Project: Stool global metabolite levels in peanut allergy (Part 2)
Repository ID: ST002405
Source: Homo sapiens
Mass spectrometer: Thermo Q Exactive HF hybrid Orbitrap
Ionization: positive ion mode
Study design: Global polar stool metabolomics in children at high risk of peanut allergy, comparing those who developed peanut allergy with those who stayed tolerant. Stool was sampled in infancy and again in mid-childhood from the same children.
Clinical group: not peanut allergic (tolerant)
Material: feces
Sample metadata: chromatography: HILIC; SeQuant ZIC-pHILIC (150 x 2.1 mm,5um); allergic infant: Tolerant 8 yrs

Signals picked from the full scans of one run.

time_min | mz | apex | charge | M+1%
6.29 | 274.127 | 3.5e5 | - | -
6.29 | 246.135 | 3.4e5 | - | -
6.29 | 298.178 | 2.8e5 | - | -
6.29 | 152.071 | 2.2e5 | - | -
6.29 | 305.151 | 1.6e5 | - | -
6.29 | 189.087 | 1.6e5 | - | -
6.29 | 322.211 | 1.3e5 | - | -
6.32 | 245.096 | 7.0e5 | - | -
6.32 | 325.080 | 3.6e5 | - | -
6.32 | 300.154 | 3.0e5 | - | -
6.32 | 124.040 | 2.8e5 | - | -
6.32 | 132.102 | 2.3e5 | - | -
6.32 | 290.172 | 2.2e5 | - | -
6.32 | 236.091 | 2.0e5 | - | -
6.32 | 285.146 | 1.8e5 | - | -
6.32 | 189.076 | 1.8e5 | - | -
6.32 | 265.123 | 1.7e5 | - | -
6.32 | 306.146 | 1.4e5 | - | -
6.32 | 408.232 | 1.4e5 | - | -
6.32 | 212.128 | 1.3e5 | - | -
6.34 | 197.129 | 2.2e5 | - | -
6.34 | 220.176 | 2.1e5 | - | -
6.37 | 144.983 | 2.9e5 | - | -
6.37 | 200.102 | 1.9e5 | - | -
6.37 | 265.119 | 1.8e5 | - | -
6.37 | 176.071 | 1.5e5 | - | -
6.37 | 285.135 | 1.3e5 | - | -
6.39 | 208.061 | 4.5e5 | - | -
6.39 | 135.102 | 4.3e5 | - | -
6.39 | 222.112 | 4.0e5 | - | -
6.39 | 302.158 | 1.8e5 | - | -
6.39 | 191.111 | 1.8e5 | - | -
6.39 | 194.085 | 1.8e5 | - | -
6.39 | 210.077 | 1.7e5 | - | -
6.39 | 163.133 | 1.7e5 | - | -
6.39 | 261.163 | 1.6e5 | - | -
6.39 | 224.112 | 1.5e5 | - | -
6.39 | 233.114 | 1.4e5 | - | -
6.39 | 124.076 | 1.3e5 | - | -
6.41 | 225.124 | 5.3e5 | - | -
6.44 | 289.187 | 4.9e5 | - | -
6.44 | 246.099 | 2.0e5 | - | -
6.44 | 229.040 | 2.0e5 | - | -
6.46 | 224.092 | 6.8e5 | - | -
6.46 | 146.061 | 6.0e5 | - | -
6.46 | 226.128 | 5.2e5 | - | -
6.46 | 90.056 | 5.2e5 | - | -
6.46 | 142.062 | 5.1e5 | - | -
6.46 | 211.108 | 4.4e5 | - | -
6.46 | 131.071 | 3.4e5 | - | -
6.46 | 216.123 | 3.3e5 | - | -
6.46 | 216.087 | 3.2e5 | - | -
6.46 | 269.114 | 3.0e5 | - | -
6.46 | 126.056 | 2.7e5 | - | -
6.46 | 222.113 | 2.6e5 | - | -
6.46 | 177.132 | 2.1e5 | - | -
6.46 | 302.161 | 2.0e5 | - | -
6.46 | 258.144 | 2.0e5 | - | -
6.46 | 267.122 | 1.8e5 | - | -
6.46 | 234.097 | 1.8e5 | - | -
6.46 | 159.077 | 1.6e5 | - | -
6.48 | 206.103 | 8.9e5 | - | -
6.48 | 214.108 | 8.4e5 | - | -
6.48 | 188.128 | 7.6e5 | - | -
6.48 | 237.086 | 6.2e5 | 1 | 16
6.48 | 231.085 | 4.0e5 | - | -
6.48 | 184.061 | 3.3e5 | - | -
6.48 | 196.061 | 3.1e5 | - | -
6.48 | 228.088 | 2.6e5 | - | -
6.48 | 231.171 | 2.5e5 | - | -
6.48 | 282.102 | 2.5e5 | - | -
6.48 | 173.081 | 2.3e5 | - | -
6.48 | 267.124 | 2.1e5 | - | -
6.48 | 199.072 | 1.9e5 | - | -
6.48 | 261.096 | 1.7e5 | - | -
6.48 | 165.055 | 1.6e5 | - | -
6.50 | 225.124 | 3.5e5 | - | -
6.50 | 220.138 | 3.2e5 | - | -
6.50 | 230.151 | 2.6e5 | - | -
6.50 | 131.071 | 2.5e5 | - | -
6.50 | 258.146 | 2.0e5 | - | -
6.53 | 237.088 | 7.3e5 | 1 | 14
6.53 | 260.092 | 5.1e5 | 1 | 26
6.53 | 325.174 | 3.3e5 | - | -
6.53 | 231.170 | 2.9e5 | - | -
6.53 | 230.149 | 2.6e5 | - | -
6.53 | 164.071 | 2.4e5 | - | -
6.53 | 240.097 | 2.3e5 | - | -
6.53 | 268.128 | 1.7e5 | - | -
6.53 | 227.140 | 1.7e5 | - | -
6.53 | 234.098 | 1.7e5 | - | -
6.55 | 264.099 | 7.3e5 | 1 | 12
6.55 | 168.102 | 6.0e5 | - | -
6.55 | 208.118 | 6.0e5 | - | -
6.55 | 200.103 | 5.1e5 | - | -
6.55 | 325.177 | 3.7e5 | 1 | 36
6.55 | 253.094 | 3.5e5 | - | -
6.55 | 181.106 | 2.5e5 | - | -
6.55 | 214.118 | 2.1e5 | - | -
6.55 | 149.093 | 1.9e5 | - | -
6.55 | 316.140 | 1.5e5 | - | -
6.57 | 255.146 | 8.3e5 | 1 | 13
6.57 | 226.129 | 4.8e5 | - | -
6.57 | 240.099 | 2.6e5 | - | -
6.57 | 187.072 | 1.4e5 | - | -
6.57 | 228.144 | 1.3e5 | - | -
6.60 | 227.103 | 7.6e5 | - | -
6.60 | 264.097 | 6.3e5 | 1 | 14
6.60 | 180.087 | 5.4e5 | - | -
6.60 | 253.092 | 4.0e5 | - | -
6.60 | 231.085 | 3.6e5 | - | -
6.60 | 211.118 | 3.5e5 | - | -
6.60 | 216.124 | 2.6e5 | - | -
6.60 | 216.106 | 2.4e5 | - | -
6.60 | 166.034 | 2.2e5 | - | -
6.60 | 282.099 | 2.1e5 | - | -
6.60 | 203.092 | 1.3e5 | - | -
6.62 | 167.070 | 4.9e5 | - | -
6.62 | 206.085 | 4.1e5 | - | -
6.62 | 194.139 | 3.0e5 | - | -
6.62 | 166.111 | 2.6e5 | - | -
6.62 | 238.120 | 2.5e5 | - | -
6.62 | 214.091 | 2.3e5 | - | -
6.62 | 238.118 | 2.3e5 | - | -
6.62 | 241.089 | 1.6e5 | - | -
6.62 | 316.138 | 1.4e5 | - | -
6.66 | 211.109 | 1.8e5 | - | -
6.66 | 267.169 | 1.4e5 | - | -
6.66 | 88.076 | 1.4e5 | - | -
6.68 | 180.123 | 6.4e5 | - | -
6.68 | 237.159 | 5.4e5 | 1 | 14
6.68 | 213.124 | 4.6e5 | - | -
6.68 | 208.119 | 3.2e5 | - | -
6.68 | 189.087 | 2.8e5 | - | -
6.68 | 258.110 | 2.1e5 | - | -
6.68 | 322.151 | 1.5e5 | - | -
6.68 | 183.113 | 1.4e5 | - | -
6.68 | 284.125 | 1.3e5 | - | -
6.68 | 210.124 | 1.3e5 | - | -
6.71 | 161.081 | 7.2e5 | - | -
6.71 | 218.103 | 7.0e5 | - | -
6.71 | 231.114 | 5.7e5 | - | -
6.71 | 111.044 | 2.8e5 | - | -
6.71 | 228.135 | 2.3e5 | - | -
6.71 | 258.107 | 2.3e5 | - | -
6.71 | 86.097 | 1.6e5 | - | -
6.71 | 86.061 | 1.4e5 | - | -
6.71 | 201.075 | 1.3e5 | - | -
6.73 | 114.067 | 8.3e5 | - | -
6.73 | 234.134 | 8.0e5 | - | -
6.73 | 208.064 | 7.5e5 | - | -
6.73 | 257.151 | 5.6e5 | - | -
6.73 | 186.113 | 5.6e5 | - | -
6.73 | 144.982 | 4.9e5 | - | -
6.73 | 227.103 | 4.9e5 | - | -
6.73 | 272.114 | 3.2e5 | - | -
6.73 | 104.071 | 3.1e5 | - | -
6.73 | 145.050 | 3.1e5 | - | -
6.73 | 111.045 | 3.1e5 | - | -
6.73 | 166.034 | 2.2e5 | - | -
6.73 | 214.119 | 2.2e5 | - | -
6.73 | 200.103 | 2.1e5 | - | -
6.73 | 326.146 | 2.1e5 | - | -
6.73 | 228.133 | 2.0e5 | - | -
6.73 | 232.138 | 1.8e5 | - | -
6.73 | 296.114 | 1.6e5 | - | -
6.73 | 323.195 | 1.5e5 | - | -
6.73 | 129.066 | 1.3e5 | - | -
6.76 | 141.095 | 3.9e5 | - | -
6.76 | 187.058 | 1.8e5 | - | -
6.76 | 296.162 | 1.5e5 | - | -
6.76 | 387.270 | 1.5e5 | - | -
6.76 | 298.127 | 1.4e5 | - | -
6.78 | 214.108 | 4.5e5 | - | -
6.78 | 247.107 | 3.3e5 | - | -
6.78 | 190.127 | 2.3e5 | - | -
6.78 | 185.111 | 2.0e5 | - | -
6.78 | 165.059 | 1.8e5 | - | -
6.78 | 145.099 | 1.6e5 | - | -
6.78 | 260.114 | 1.6e5 | - | -
6.78 | 221.102 | 1.4e5 | - | -
6.78 | 113.035 | 1.3e5 | - | -
6.78 | 204.160 | 1.3e5 | - | -
6.81 | 143.082 | 6.0e5 | - | -
6.81 | 257.148 | 5.3e5 | - | -
6.81 | 281.148 | 4.1e5 | - | -
6.81 | 237.161 | 4.0e5 | - | -
6.81 | 216.134 | 3.3e5 | - | -
6.81 | 199.108 | 2.5e5 | - | -
6.81 | 236.112 | 2.4e5 | - | -
6.81 | 118.087 | 2.4e5 | - | -
6.81 | 313.148 | 2.3e5 | - | -
6.81 | 206.045 | 1.9e5 | - | -
6.81 | 214.072 | 1.9e5 | - | -
6.81 | 236.184 | 1.5e5 | - | -
6.81 | 290.124 | 1.5e5 | - | -
6.81 | 155.070 | 1.5e5 | - | -
6.81 | 140.699 | 1.5e5 | - | -
6.81 | 210.096 | 1.3e5 | - | -
6.81 | 139.018 | 1.3e5 | - | -
6.81 | 236.102 | 1.3e5 | - | -
6.84 | 166.124 | 8.4e5 | - | -
6.84 | 220.119 | 8.0e5 | - | -
6.84 | 165.076 | 7.2e5 | - | -
6.84 | 295.140 | 7.2e5 | - | -
6.84 | 213.088 | 5.5e5 | 1 | 23
6.84 | 281.151 | 4.8e5 | - | -
6.84 | 168.015 | 4.8e5 | - | -
6.84 | 100.076 | 4.7e5 | - | -
6.84 | 203.103 | 4.5e5 | - | -
6.84 | 141.464 | 3.0e5 | - | -
6.84 | 247.109 | 3.0e5 | - | -
6.84 | 275.161 | 2.5e5 | - | -
6.84 | 313.151 | 2.4e5 | - | -
6.84 | 131.049 | 2.2e5 | - | -
6.84 | 292.140 | 1.9e5 | - | -
6.84 | 322.148 | 1.9e5 | - | -
6.84 | 308.198 | 1.8e5 | - | -
6.84 | 284.123 | 1.7e5 | - | -
6.84 | 296.159 | 1.7e5 | - | -
6.84 | 74.097 | 1.6e5 | - | -
6.84 | 312.165 | 1.6e5 | - | -
6.84 | 206.138 | 1.5e5 | - | -
6.84 | 142.100 | 1.5e5 | - | -
6.84 | 255.097 | 1.3e5 | - | -
6.86 | 295.138 | 6.3e5 | - | -
6.86 | 269.148 | 5.4e5 | - | -
6.86 | 240.122 | 4.1e5 | - | -
6.86 | 141.005 | 3.5e5 | - | -
6.86 | 118.065 | 3.2e5 | - | -
6.86 | 96.068 | 3.1e5 | - | -
6.86 | 212.091 | 2.6e5 | - | -
6.86 | 324.144 | 2.0e5 | - | -
6.86 | 309.145 | 1.7e5 | - | -
6.86 | 275.159 | 1.6e5 | - | -
6.86 | 143.692 | 1.4e5 | - | -
6.89 | 269.151 | 7.1e5 | - | -
6.89 | 208.065 | 6.8e5 | - | -
6.89 | 205.119 | 5.9e5 | - | -
6.89 | 232.117 | 5.8e5 | - | -
6.89 | 144.134 | 5.0e5 | - | -
6.89 | 199.083 | 4.2e5 | - | -
6.89 | 159.096 | 3.5e5 | - | -
6.89 | 293.184 | 3.5e5 | - | -
6.89 | 158.118 | 2.9e5 | - | -
6.89 | 96.069 | 2.7e5 | - | -
6.89 | 248.114 | 2.6e5 | - | -
6.89 | 141.042 | 2.5e5 | - | -
6.89 | 141.091 | 2.4e5 | - | -
6.89 | 206.045 | 2.3e5 | - | -
6.89 | 326.039 | 2.2e5 | - | -
6.89 | 342.156 | 2.2e5 | - | -
6.89 | 236.113 | 2.1e5 | - | -
6.89 | 288.108 | 2.0e5 | - | -
6.89 | 123.055 | 1.8e5 | - | -
6.89 | 204.087 | 1.8e5 | - | -
6.89 | 141.046 | 1.7e5 | - | -
6.89 | 166.060 | 1.6e5 | - | -
6.92 | 141.049 | 4.4e5 | - | -
6.92 | 216.135 | 3.7e5 | - | -
6.92 | 177.066 | 3.3e5 | - | -
6.92 | 294.153 | 2.7e5 | - | -
6.92 | 235.107 | 2.6e5 | - | -
6.92 | 265.120 | 2.3e5 | - | -
6.95 | 232.119 | 8.2e5 | - | -
6.95 | 188.074 | 7.6e5 | - | -
6.95 | 207.113 | 6.4e5 | - | -
6.95 | 215.139 | 5.7e5 | - | -
6.95 | 165.076 | 5.2e5 | - | -
6.95 | 273.143 | 4.5e5 | - | -
6.95 | 140.668 | 4.4e5 | 3 | 15
6.95 | 223.145 | 3.9e5 | - | -
6.95 | 294.156 | 3.9e5 | - | -
6.95 | 95.061 | 3.6e5 | - | -
6.95 | 251.131 | 3.4e5 | - | -
6.95 | 141.005 | 3.3e5 | - | -
6.95 | 243.135 | 3.2e5 | - | -
6.95 | 241.119 | 3.1e5 | - | -
6.95 | 210.112 | 2.8e5 | - | -
6.95 | 245.150 | 2.6e5 | - | -
6.95 | 189.074 | 2.6e5 | - | -
6.95 | 210.076 | 2.5e5 | - | -
6.95 | 228.097 | 2.4e5 | - | -
6.95 | 270.132 | 2.3e5 | - | -
6.98 | 135.102 | 6.0e5 | - | -
6.98 | 144.133 | 5.5e5 | - | -
6.98 | 233.114 | 5.5e5 | - | -
6.98 | 289.140 | 5.0e5 | - | -
6.98 | 120.104 | 4.9e5 | - | -
6.98 | 133.032 | 4.9e5 | - | -
6.98 | 81.034 | 4.6e5 | - | -
6.98 | 166.596 | 4.5e5 | - | -
6.98 | 332.169 | 4.5e5 | - | -
6.98 | 141.465 | 4.0e5 | - | -
6.98 | 229.119 | 3.9e5 | - | -
6.98 | 166.008 | 3.7e5 | - | -
6.98 | 330.156 | 3.6e5 | - | -
6.98 | 326.036 | 3.6e5 | - | -
6.98 | 166.108 | 3.4e5 | - | -
6.98 | 147.065 | 3.3e5 | - | -
6.98 | 336.136 | 3.2e5 | - | -
6.98 | 297.144 | 3.0e5 | - | -
6.98 | 104.071 | 2.8e5 | - | -
6.98 | 98.060 | 2.8e5 | - | -
6.98 | 228.087 | 2.8e5 | - | -
6.98 | 326.143 | 2.7e5 | - | -
6.98 | 140.071 | 2.7e5 | - | -
6.98 | 77.039 | 2.2e5 | - | -
6.98 | 318.191 | 2.0e5 | - | -
6.98 | 364.162 | 1.9e5 | - | -
6.98 | 333.164 | 1.7e5 | - | -
6.98 | 276.134 | 1.4e5 | - | -
7.00 | 129.105 | 7.7e5 | - | -
7.00 | 331.163 | 7.2e5 | - | -
7.00 | 192.123 | 4.9e5 | - | -
7.00 | 233.112 | 4.7e5 | - | -
7.00 | 359.267 | 4.5e5 | - | -
7.00 | 223.143 | 3.6e5 | - | -
7.00 | 287.124 | 3.4e5 | - | -
7.00 | 141.126 | 3.3e5 | - | -
7.00 | 483.205 | 3.1e5 | - | -
7.00 | 410.216 | 3.1e5 | - | -
7.00 | 254.076 | 3.1e5 | - | -
7.00 | 320.197 | 3.0e5 | - | -
7.00 | 246.097 | 2.9e5 | - | -
7.00 | 202.144 | 2.8e5 | - | -
7.00 | 272.127 | 2.5e5 | - | -
7.00 | 317.169 | 2.5e5 | - | -
7.00 | 354.284 | 1.3e5 | - | -
7.03 | 184.118 | 7.0e5 | - | -
7.03 | 107.050 | 5.8e5 | - | -
7.03 | 256.083 | 5.7e5 | - | -
7.03 | 202.108 | 5.2e5 | - | -
7.03 | 242.131 | 5.1e5 | - | -
7.03 | 120.057 | 4.6e5 | - | -
7.03 | 166.163 | 4.3e5 | - | -
7.03 | 166.009 | 4.3e5 | - | -
7.03 | 331.167 | 4.0e5 | - | -
7.03 | 95.061 | 3.8e5 | - | -
7.03 | 331.127 | 3.7e5 | 1 | 24
7.03 | 259.129 | 3.6e5 | - | -
7.03 | 180.137 | 3.3e5 | - | -
7.03 | 264.113 | 3.1e5 | - | -
7.03 | 343.149 | 3.1e5 | - | -
7.03 | 195.076 | 2.9e5 | - | -
7.03 | 179.082 | 2.8e5 | - | -
7.03 | 149.024 | 2.5e5 | - | -
7.03 | 107.886 | 1.9e5 | - | -
7.03 | 346.197 | 1.9e5 | - | -
7.03 | 191.111 | 1.5e5 | - | -
7.03 | 392.182 | 1.4e5 | - | -
7.03 | 314.159 | 1.3e5 | - | -
7.03 | 421.160 | 1.3e5 | - | -
7.06 | 149.060 | 9.1e5 | - | -
7.06 | 144.081 | 7.9e5 | - | -
7.06 | 118.065 | 6.7e5 | - | -
7.06 | 256.080 | 5.8e5 | - | -
7.06 | 165.579 | 5.7e5 | - | -
7.06 | 114.055 | 5.5e5 | - | -
7.06 | 330.153 | 5.3e5 | - | -
7.06 | 216.087 | 5.1e5 | - | -
7.06 | 359.263 | 4.8e5 | - | -
7.06 | 316.121 | 4.6e5 | - | -
7.06 | 286.138 | 4.3e5 | - | -
7.06 | 91.055 | 3.6e5 | - | -
7.06 | 360.211 | 3.2e5 | - | -
7.06 | 201.124 | 3.0e5 | - | -
7.06 | 286.128 | 2.3e5 | - | -
7.06 | 121.793 | 2.1e5 | - | -
7.06 | 165.618 | 2.0e5 | - | -
7.06 | 166.556 | 1.6e5 | - | -
7.06 | 185.081 | 1.5e5 | - | -
7.08 | 116.071 | 5.8e5 | - | -
7.08 | 230.103 | 5.6e5 | - | -
7.08 | 175.110 | 5.2e5 | - | -
7.08 | 184.080 | 4.3e5 | - | -
7.08 | 120.105 | 4.2e5 | - | -
7.08 | 259.157 | 3.5e5 | - | -
7.08 | 120.058 | 3.4e5 | - | -
7.08 | 218.122 | 3.4e5 | - | -
7.08 | 212.103 | 2.8e5 | - | -
7.08 | 163.133 | 2.5e5 | - | -
7.08 | 262.130 | 2.5e5 | - | -
7.08 | 69.034 | 2.5e5 | - | -
7.08 | 77.039 | 2.4e5 | - | -
7.08 | 181.061 | 2.4e5 | - | -
7.08 | 234.097 | 2.4e5 | - | -
7.08 | 105.066 | 2.2e5 | - | -
7.08 | 213.099 | 2.2e5 | - | -
7.08 | 834.373 | 2.1e5 | - | -
7.08 | 299.161 | 2.0e5 | - | -
7.08 | 86.368 | 1.6e5 | - | -
7.11 | 159.028 | 9.0e5 | - | -
7.11 | 114.067 | 8.4e5 | - | -
7.11 | 235.181 | 8.3e5 | - | -
7.11 | 230.102 | 7.2e5 | - | -
7.11 | 166.051 | 5.8e5 | - | -
7.11 | 480.242 | 4.8e5 | - | -
7.11 | 480.247 | 4.3e5 | - | -
7.11 | 190.086 | 3.0e5 | - | -
